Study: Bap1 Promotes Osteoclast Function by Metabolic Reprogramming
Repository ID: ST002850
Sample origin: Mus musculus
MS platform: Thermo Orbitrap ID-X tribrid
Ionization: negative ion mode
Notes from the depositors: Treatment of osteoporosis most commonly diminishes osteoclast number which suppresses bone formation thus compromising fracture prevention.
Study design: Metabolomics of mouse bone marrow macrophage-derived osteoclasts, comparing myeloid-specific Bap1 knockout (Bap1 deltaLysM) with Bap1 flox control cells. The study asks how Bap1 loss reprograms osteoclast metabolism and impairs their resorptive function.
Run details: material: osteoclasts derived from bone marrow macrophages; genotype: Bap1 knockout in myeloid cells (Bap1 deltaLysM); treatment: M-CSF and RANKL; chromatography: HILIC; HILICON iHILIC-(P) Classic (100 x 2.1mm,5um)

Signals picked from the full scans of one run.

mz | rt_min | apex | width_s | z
152.035 | 11.22 | 1.2e3 | 142 | -
234.936 | 11.25 | 7.1e3 | 75 | -
213.113 | 11.25 | 1.7e3 | 17 | -
146.036 | 11.25 | 1.3e3 | 140 | -
83.025 | 11.28 | 3.5e4 | 40 | -
75.009 | 11.28 | 2.3e4 | 82 | -
96.970 | 11.28 | 1.4e4 | 17 | -
174.962 | 11.28 | 2.9e3 | 44 | -
278.887 | 11.28 | 1.7e3 | 71 | -
192.911 | 11.28 | 1.2e3 | 58 | -
116.928 | 11.31 | 1.6e4 | 27 | -
144.975 | 11.31 | 1.6e4 | 27 | -
91.040 | 11.31 | 1.5e4 | 25 | -
91.030 | 11.31 | 1.4e4 | 63 | -
90.971 | 11.31 | 3.8e3 | 206 | -
173.082 | 11.31 | 2.6e3 | 121 | -
274.916 | 11.31 | 2.2e3 | 77 | -
151.061 | 11.31 | 2.1e3 | 61 | -
174.962 | 11.31 | 1.8e3 | 29 | -
151.043 | 11.31 | 1.6e3 | 81 | -
94.001 | 11.31 | 1.2e3 | 104 | -
87.009 | 11.35 | 1.9e4 | 38 | 1
82.041 | 11.35 | 9.3e3 | 13 | -
394.884 | 11.35 | 8.4e3 | 50 | -
436.841 | 11.35 | 2.4e3 | 31 | -
152.046 | 11.35 | 1.5e3 | 214 | -
274.887 | 11.35 | 1.5e3 | 48 | -
614.812 | 11.35 | 1.3e3 | 46 | -
276.911 | 11.35 | 1.3e3 | 15 | -
105.936 | 11.38 | 8.0e3 | 102 | -
97.041 | 11.38 | 7.5e3 | 19 | -
416.867 | 11.38 | 4.7e3 | 36 | -
212.913 | 11.38 | 3.8e3 | 197 | -
272.883 | 11.38 | 2.7e3 | 31 | -
164.035 | 11.38 | 2.6e3 | 86 | -
110.036 | 11.38 | 2.5e3 | 234 | -
526.886 | 11.38 | 2.3e3 | 11 | -
374.879 | 11.38 | 1.8e3 | 71 | -
416.855 | 11.38 | 1.2e3 | 17 | -
166.054 | 11.41 | 1.5e4 | 25 | -
91.030 | 11.41 | 1.1e4 | 6 | -
114.936 | 11.41 | 4.8e3 | 45 | -
78.959 | 11.41 | 4.3e3 | 23 | -
249.877 | 11.41 | 2.4e3 | 13 | -
478.791 | 11.41 | 2.4e3 | 12 | -
137.024 | 11.41 | 2.2e3 | 44 | -
174.986 | 11.41 | 1.6e3 | 58 | -
152.072 | 11.41 | 1.3e3 | 23 | -
140.072 | 11.41 | 1.3e3 | 50 | -
97.041 | 11.44 | 9.3e3 | 94 | -
173.497 | 11.44 | 4.3e3 | 19 | -
117.036 | 11.44 | 1.2e3 | 15 | -
144.975 | 11.47 | 2.3e4 | 8 | -
101.024 | 11.47 | 1.6e4 | 44 | 1
95.980 | 11.47 | 8.6e3 | 84 | -
141.021 | 11.47 | 3.4e3 | 29 | -
144.045 | 11.47 | 2.6e3 | 178 | -
157.052 | 11.47 | 2.4e3 | 27 | -
592.832 | 11.47 | 1.9e3 | 25 | -
157.062 | 11.47 | 1.4e3 | 94 | -
227.165 | 11.47 | 1.3e3 | 98 | -
96.057 | 11.47 | 1.2e3 | 63 | -
91.040 | 11.51 | 1.4e4 | 8 | -
126.905 | 11.51 | 8.6e3 | 25 | -
119.025 | 11.51 | 5.4e3 | 304 | -
74.994 | 11.51 | 3.2e3 | 206 | -
636.794 | 11.51 | 1.5e3 | 46 | -
351.311 | 11.51 | 1.4e3 | 31 | -
158.047 | 11.51 | 1.4e3 | 23 | -
108.020 | 11.51 | 1.2e3 | 67 | -
93.001 | 11.54 | 2.3e4 | 113 | 1
312.913 | 11.54 | 1.5e3 | 42 | -
170.046 | 11.54 | 1.2e3 | 19 | -
143.046 | 11.54 | 1.2e3 | 155 | -
163.051 | 11.54 | 1.2e3 | 54 | -
416.867 | 11.57 | 5.1e3 | 13 | -
242.176 | 11.57 | 1.7e3 | 104 | -
133.052 | 11.57 | 1.6e3 | 79 | -
140.986 | 11.57 | 1.4e3 | 140 | -
162.056 | 11.57 | 1.2e3 | 79 | -
89.024 | 11.60 | 3.5e4 | 24 | -
93.001 | 11.60 | 2.3e4 | 15 | -
88.004 | 11.60 | 7.8e3 | 22 | -
122.967 | 11.60 | 6.8e3 | 8 | -
460.830 | 11.60 | 2.6e3 | 10 | -
147.946 | 11.60 | 2.5e3 | 61 | -
156.067 | 11.60 | 2.4e3 | 237 | -
438.848 | 11.60 | 2.0e3 | 23 | -
103.004 | 11.60 | 1.2e3 | 77 | -
128.035 | 11.63 | 3.0e4 | 22 | -
121.041 | 11.63 | 1.7e4 | 31 | -
82.041 | 11.63 | 9.6e3 | 44 | -
126.905 | 11.63 | 7.8e3 | 71 | -
340.916 | 11.63 | 2.7e3 | 20 | -
298.865 | 11.63 | 2.1e3 | 8 | -
91.024 | 11.63 | 1.9e3 | 19 | -
123.902 | 11.67 | 1.6e4 | 57 | -
91.040 | 11.67 | 1.4e4 | 42 | -
84.991 | 11.67 | 5.5e3 | 8 | -
256.960 | 11.67 | 3.0e3 | 15 | -
134.036 | 11.67 | 2.2e3 | 35 | -
479.830 | 11.67 | 1.4e3 | 8 | -
98.025 | 11.70 | 2.5e4 | 12 | -
256.918 | 11.70 | 2.1e3 | 17 | -
414.869 | 11.70 | 1.2e3 | 11 | -
147.963 | 11.76 | 2.2e4 | 6 | -
218.921 | 11.76 | 9.5e3 | 16 | -
166.954 | 11.79 | 1.1e4 | 14 | -
278.942 | 11.79 | 6.7e3 | 30 | -
229.966 | 11.79 | 4.5e3 | 12 | -
430.851 | 11.79 | 4.2e3 | 7 | -
378.922 | 11.79 | 4.1e3 | 12 | -
340.881 | 11.79 | 3.6e3 | 9 | -
470.841 | 11.79 | 2.5e3 | 19 | -
138.999 | 11.82 | 3.8e4 | 14 | -
147.963 | 11.82 | 3.2e4 | 10 | -
187.955 | 11.82 | 3.0e4 | 12 | -
612.791 | 11.82 | 2.9e4 | 11 | -
256.927 | 11.82 | 2.8e4 | 12 | -
258.913 | 11.82 | 2.4e4 | 20 | -
546.828 | 11.82 | 2.3e4 | 11 | -
166.994 | 11.82 | 1.8e4 | 16 | -
392.936 | 11.82 | 1.3e4 | 9 | -
522.866 | 11.82 | 1.3e4 | 9 | -
408.885 | 11.82 | 1.3e4 | 7 | -
314.900 | 11.82 | 1.2e4 | 9 | -
227.948 | 11.82 | 1.1e4 | 12 | -
232.966 | 11.82 | 1.1e4 | 10 | -
718.753 | 11.82 | 1.1e4 | 5 | -
718.765 | 11.82 | 1.0e4 | 11 | -
652.792 | 11.82 | 9.1e3 | 7 | -
388.888 | 11.82 | 9.1e3 | 7 | -
652.783 | 11.82 | 8.1e3 | 7 | -
824.729 | 11.82 | 8.0e3 | 9 | -
588.830 | 11.82 | 7.8e3 | 11 | -
230.948 | 11.82 | 7.7e3 | 12 | -
402.884 | 11.82 | 6.9e3 | 11 | -
236.931 | 11.82 | 6.6e3 | 28 | -
338.930 | 11.82 | 6.0e3 | 11 | -
348.387 | 11.82 | 5.9e3 | 7 | -
364.877 | 11.82 | 5.1e3 | 19 | -
144.972 | 11.82 | 4.8e3 | 18 | -
559.817 | 11.82 | 4.6e3 | 7 | -
309.951 | 11.82 | 4.1e3 | 9 | -
579.813 | 11.82 | 4.0e3 | 7 | -
426.850 | 11.82 | 3.5e3 | 7 | -
536.817 | 11.82 | 3.5e3 | 11 | -
280.921 | 11.82 | 3.1e3 | 31 | -
393.864 | 11.82 | 2.9e3 | 7 | -
685.778 | 11.82 | 2.9e3 | 7 | -
373.867 | 11.82 | 2.8e3 | 13 | -
82.975 | 11.82 | 2.2e3 | 7 | -
264.926 | 11.82 | 1.6e3 | 13 | -
171.960 | 11.85 | 3.8e4 | 14 | -
96.988 | 11.85 | 3.8e4 | 14 | -
246.981 | 11.85 | 3.7e4 | 10 | -
482.873 | 11.85 | 2.8e4 | 11 | -
286.974 | 11.85 | 2.5e4 | 10 | -
277.925 | 11.85 | 2.1e4 | 9 | -
140.978 | 11.85 | 2.1e4 | 14 | -
296.919 | 11.85 | 2.0e4 | 12 | -
546.821 | 11.85 | 1.9e4 | 10 | -
128.980 | 11.85 | 1.9e4 | 14 | -
352.945 | 11.85 | 1.8e4 | 10 | -
163.994 | 11.85 | 1.8e4 | 16 | -
127.001 | 11.85 | 1.7e4 | 12 | -
253.927 | 11.85 | 1.6e4 | 12 | -
213.971 | 11.85 | 1.5e4 | 12 | -
293.920 | 11.85 | 1.5e4 | 10 | -
237.932 | 11.85 | 1.5e4 | 10 | -
269.959 | 11.85 | 1.3e4 | 10 | -
355.901 | 11.85 | 1.3e4 | 9 | 1
522.861 | 11.85 | 1.2e4 | 9 | -
392.939 | 11.85 | 1.1e4 | 10 | -
362.891 | 11.85 | 1.0e4 | 9 | -
588.838 | 11.85 | 9.8e3 | 7 | -
359.891 | 11.85 | 9.6e3 | 9 | -
458.908 | 11.85 | 9.1e3 | 9 | -
319.935 | 11.85 | 7.9e3 | 7 | -
203.987 | 11.85 | 7.9e3 | 12 | -
484.853 | 11.85 | 7.1e3 | 9 | -
272.958 | 11.85 | 7.0e3 | 12 | -
124.002 | 11.85 | 6.6e3 | 16 | -
343.896 | 11.85 | 6.5e3 | 10 | -
168.973 | 11.85 | 6.4e3 | 12 | -
734.728 | 11.85 | 6.4e3 | 7 | -
228.925 | 11.85 | 6.0e3 | 10 | -
399.885 | 11.85 | 4.9e3 | 9 | -
248.961 | 11.85 | 4.6e3 | 9 | -
180.961 | 11.85 | 4.6e3 | 16 | -
298.906 | 11.85 | 4.0e3 | 11 | -
204.976 | 11.85 | 4.0e3 | 9 | -
131.968 | 11.85 | 3.8e3 | 14 | -
628.831 | 11.85 | 3.7e3 | 5 | -
180.926 | 11.85 | 3.7e3 | 7 | -
335.930 | 11.85 | 3.7e3 | 7 | -
142.012 | 11.85 | 3.1e3 | 12 | -
182.005 | 11.85 | 2.8e3 | 9 | -
453.850 | 11.85 | 2.4e3 | 9 | -
355.873 | 11.88 | 3.8e4 | 7 | -
456.836 | 11.88 | 3.8e4 | 9 | -
220.887 | 11.88 | 3.8e4 | 7 | -
522.809 | 11.88 | 2.9e4 | 7 | -
432.874 | 11.88 | 2.6e4 | 9 | -
522.804 | 11.88 | 2.4e4 | 9 | -
628.773 | 11.88 | 2.1e4 | 9 | -
72.970 | 11.88 | 1.8e4 | 10 | -
498.843 | 11.88 | 1.5e4 | 9 | -
562.794 | 11.88 | 1.5e4 | 7 | -
166.961 | 11.88 | 1.3e4 | 14 | -
173.495 | 11.88 | 1.3e4 | 16 | -
562.801 | 11.88 | 1.1e4 | 9 | -
166.961 | 11.88 | 1.1e4 | 14 | -
125.981 | 11.88 | 9.3e3 | 14 | -
309.893 | 11.88 | 9.0e3 | 9 | -
162.964 | 11.88 | 8.9e3 | 9 | -
604.812 | 11.88 | 8.8e3 | 5 | -
144.979 | 11.88 | 8.3e3 | 12 | -
538.840 | 11.88 | 8.3e3 | 7 | -
324.885 | 11.88 | 7.2e3 | 16 | -
228.958 | 11.88 | 7.2e3 | 9 | -
81.991 | 11.88 | 6.6e3 | 16 | -
668.766 | 11.88 | 5.9e3 | 7 | -
164.982 | 11.88 | 5.7e3 | 11 | -
206.950 | 11.88 | 5.5e3 | 10 | -
144.980 | 11.88 | 4.8e3 | 18 | -
363.887 | 11.88 | 4.8e3 | 7 | -
288.896 | 11.91 | 3.8e4 | 9 | -
408.855 | 11.91 | 3.6e4 | 12 | -
284.899 | 11.91 | 3.3e4 | 9 | -
363.860 | 11.91 | 1.8e4 | 7 | -
498.847 | 11.91 | 1.7e4 | 9 | -
472.807 | 11.91 | 1.5e4 | 10 | -
448.845 | 11.91 | 1.3e4 | 10 | -
312.893 | 11.91 | 1.2e4 | 9 | -
173.497 | 11.91 | 1.2e4 | 18 | -
269.901 | 11.91 | 1.1e4 | 9 | -
644.748 | 11.91 | 1.1e4 | 7 | -
368.920 | 11.91 | 9.4e3 | 10 | -
578.775 | 11.91 | 9.0e3 | 9 | -
514.816 | 11.91 | 9.0e3 | 9 | -
408.912 | 11.91 | 8.1e3 | 9 | -
594.749 | 11.91 | 7.7e3 | 9 | -
96.978 | 11.91 | 7.0e3 | 41 | -
98.022 | 11.91 | 7.0e3 | 16 | -
554.809 | 11.91 | 5.9e3 | 5 | -
375.867 | 11.91 | 5.4e3 | 14 | -
378.865 | 11.91 | 5.0e3 | 9 | -
328.907 | 11.91 | 4.7e3 | 12 | -
80.012 | 11.91 | 3.9e3 | 10 | -
340.859 | 11.91 | 3.6e3 | 16 | -
84.991 | 11.94 | 3.5e4 | 10 | -
472.810 | 11.94 | 2.4e4 | 7 | -
424.830 | 11.94 | 2.0e4 | 9 | -
272.901 | 11.94 | 1.9e4 | 10 | -
538.777 | 11.94 | 1.8e4 | 10 | -
266.914 | 11.94 | 1.7e4 | 10 | -
538.783 | 11.94 | 1.5e4 | 10 | -
206.929 | 11.94 | 1.4e4 | 14 | -
514.822 | 11.94 | 1.1e4 | 7 | -
371.847 | 11.94 | 1.0e4 | 7 | -
368.841 | 11.94 | 9.6e3 | 9 | -
288.875 | 11.94 | 9.4e3 | 10 | -
274.887 | 11.94 | 9.3e3 | 16 | -
300.873 | 11.94 | 7.7e3 | 9 | -
203.929 | 11.94 | 7.5e3 | 10 | -
260.937 | 11.94 | 7.5e3 | 10 | -
293.899 | 11.94 | 7.3e3 | 10 | -
264.935 | 11.94 | 7.1e3 | 10 | -
242.953 | 11.94 | 6.8e3 | 12 | -
391.843 | 11.94 | 6.7e3 | 7 | -
262.956 | 11.94 | 6.5e3 | 12 | -
516.795 | 11.94 | 6.0e3 | 7 | -
384.893 | 11.94 | 5.9e3 | 12 | -
328.867 | 11.94 | 5.6e3 | 10 | -
218.927 | 11.94 | 5.5e3 | 10 | -
660.722 | 11.94 | 5.1e3 | 9 | -
379.834 | 11.94 | 5.1e3 | 7 | -
434.813 | 11.94 | 5.0e3 | 9 | -
318.921 | 11.94 | 4.8e3 | 9 | -
410.854 | 11.94 | 3.3e3 | 9 | -
184.929 | 11.97 | 3.9e4 | 14 | -
448.790 | 11.97 | 2.9e4 | 9 | -
304.870 | 11.97 | 2.2e4 | 12 | -
424.827 | 11.97 | 1.6e4 | 12 | -
358.856 | 11.97 | 1.6e4 | 10 | -
328.849 | 11.97 | 1.5e4 | 12 | -
244.932 | 11.97 | 1.5e4 | 14 | -
464.762 | 11.97 | 1.4e4 | 11 | -
282.888 | 11.97 | 1.3e4 | 12 | -
196.983 | 11.97 | 1.3e4 | 12 | -
344.823 | 11.97 | 1.2e4 | 12 | -
320.843 | 11.97 | 1.2e4 | 14 | -
183.935 | 11.97 | 1.1e4 | 12 | -
554.756 | 11.97 | 1.1e4 | 12 | -
200.942 | 11.97 | 1.0e4 | 10 | -
554.749 | 11.97 | 1.0e4 | 10 | -
398.791 | 11.97 | 1.0e4 | 14 | -
464.819 | 11.97 | 9.7e3 | 9 | -
187.934 | 11.97 | 8.8e3 | 12 | -
440.801 | 11.97 | 7.6e3 | 10 | -
530.796 | 11.97 | 7.4e3 | 7 | -
116.962 | 11.97 | 6.9e3 | 7 | -
488.780 | 11.97 | 6.8e3 | 16 | -
384.816 | 11.97 | 6.2e3 | 12 | -
530.790 | 11.97 | 6.0e3 | 12 | -
258.927 | 11.97 | 5.9e3 | 14 | -
116.978 | 11.97 | 5.8e3 | 14 | -
570.724 | 11.97 | 5.8e3 | 10 | -
253.906 | 11.97 | 5.6e3 | 10 | -
532.769 | 11.97 | 5.5e3 | 10 | -
532.776 | 11.97 | 5.5e3 | 9 | -
184.936 | 11.97 | 5.4e3 | 14 | -
504.755 | 11.97 | 5.3e3 | 11 | -
204.919 | 11.97 | 5.1e3 | 9 | -
160.954 | 11.97 | 4.6e3 | 14 | -
570.788 | 11.97 | 4.3e3 | 9 | -
182.936 | 11.97 | 4.1e3 | 12 | -
182.968 | 11.97 | 4.1e3 | 10 | -
466.760 | 11.97 | 3.7e3 | 14 | -
424.886 | 11.97 | 3.7e3 | 7 | -
490.780 | 11.97 | 3.5e3 | 7 | -
309.872 | 11.97 | 3.1e3 | 9 | -
74.991 | 11.97 | 3.0e3 | 23 | -
442.781 | 11.97 | 2.8e3 | 7 | -
386.873 | 11.97 | 2.6e3 | 12 | -
306.868 | 11.97 | 2.6e3 | 9 | -
636.752 | 11.97 | 2.5e3 | 9 | -
310.889 | 11.97 | 1.7e3 | 26 | -
144.954 | 12.00 | 2.1e4 | 12 | -
464.766 | 12.00 | 1.6e4 | 14 | -
260.906 | 12.00 | 1.6e4 | 12 | -
163.937 | 12.00 | 1.1e4 | 14 | -
139.976 | 12.00 | 1.0e4 | 14 | -
358.798 | 12.00 | 9.1e3 | 16 | -
570.731 | 12.00 | 7.9e3 | 9 | -
74.968 | 12.00 | 7.9e3 | 18 | -
464.824 | 12.00 | 7.0e3 | 12 | -
117.963 | 12.00 | 7.0e3 | 23 | -
196.906 | 12.00 | 7.0e3 | 14 | -
548.750 | 12.00 | 6.6e3 | 11 | -
86.975 | 12.00 | 6.2e3 | 98 | -
118.964 | 12.00 | 5.5e3 | 20 | -
546.771 | 12.00 | 5.4e3 | 9 | -
548.742 | 12.00 | 4.7e3 | 11 | -
179.968 | 12.00 | 4.4e3 | 10 | -
456.777 | 12.00 | 4.2e3 | 7 | -
142.975 | 12.00 | 3.5e3 | 18 | -
586.762 | 12.00 | 3.4e3 | 11 | -
400.789 | 12.00 | 3.1e3 | 14 | -
280.909 | 12.00 | 3.1e3 | 10 | -
404.826 | 12.00 | 2.9e3 | 11 | -
204.919 | 12.00 | 2.9e3 | 12 | -
564.714 | 12.00 | 2.8e3 | 9 | -
402.846 | 12.00 | 2.7e3 | 11 | -
294.916 | 12.00 | 2.7e3 | 41 | -
360.853 | 12.00 | 2.6e3 | 13 | -
396.826 | 12.00 | 2.1e3 | 13 | -
154.915 | 12.02 | 2.8e4 | 14 | -
166.936 | 12.02 | 2.7e4 | 16 | -
382.819 | 12.02 | 2.5e4 | 7 | -
318.864 | 12.02 | 1.8e4 | 12 | -
236.919 | 12.02 | 1.5e4 | 12 | -
398.793 | 12.02 | 1.3e4 | 9 | -
292.828 | 12.02 | 9.1e3 | 14 | -
156.991 | 12.02 | 8.6e3 | 18 | -
440.805 | 12.02 | 8.4e3 | 7 | -
210.882 | 12.02 | 5.8e3 | 13 | -
141.955 | 12.02 | 5.2e3 | 12 | -
360.798 | 12.02 | 5.1e3 | 7 | -
480.793 | 12.02 | 4.9e3 | 9 | -
480.735 | 12.02 | 4.4e3 | 11 | -
285.875 | 12.02 | 3.9e3 | 12 | -
222.903 | 12.02 | 3.6e3 | 14 | -
97.965 | 12.02 | 3.2e3 | 9 | -
242.895 | 12.02 | 3.1e3 | 11 | -
269.880 | 12.02 | 2.9e3 | 11 | -
238.917 | 12.02 | 2.8e3 | 9 | -
374.832 | 12.02 | 2.7e3 | 13 | -
97.984 | 12.02 | 2.6e3 | 11 | -
414.768 | 12.02 | 2.5e3 | 14 | -
95.986 | 12.05 | 3.8e4 | 16 | -
196.926 | 12.05 | 3.0e4 | 16 | -
358.800 | 12.05 | 1.9e4 | 7 | -
278.852 | 12.05 | 1.6e4 | 11 | -
320.844 | 12.05 | 1.4e4 | 9 | -
160.968 | 12.05 | 6.4e3 | 16 | -
336.817 | 12.05 | 5.3e3 | 11 | -
290.861 | 12.05 | 4.6e3 | 26 | -
182.910 | 12.05 | 4.2e3 | 18 | -
564.723 | 12.05 | 4.1e3 | 11 | -
320.862 | 12.05 | 3.9e3 | 9 | -
294.826 | 12.05 | 3.4e3 | 9 | -
262.904 | 12.05 | 3.0e3 | 16 | -
426.829 | 12.05 | 3.0e3 | 7 | -
418.822 | 12.05 | 2.7e3 | 7 | -
322.842 | 12.05 | 2.6e3 | 11 | -
334.838 | 12.05 | 2.5e3 | 11 | -
414.763 | 12.05 | 2.2e3 | 7 | -
116.963 | 12.05 | 2.1e3 | 18 | -
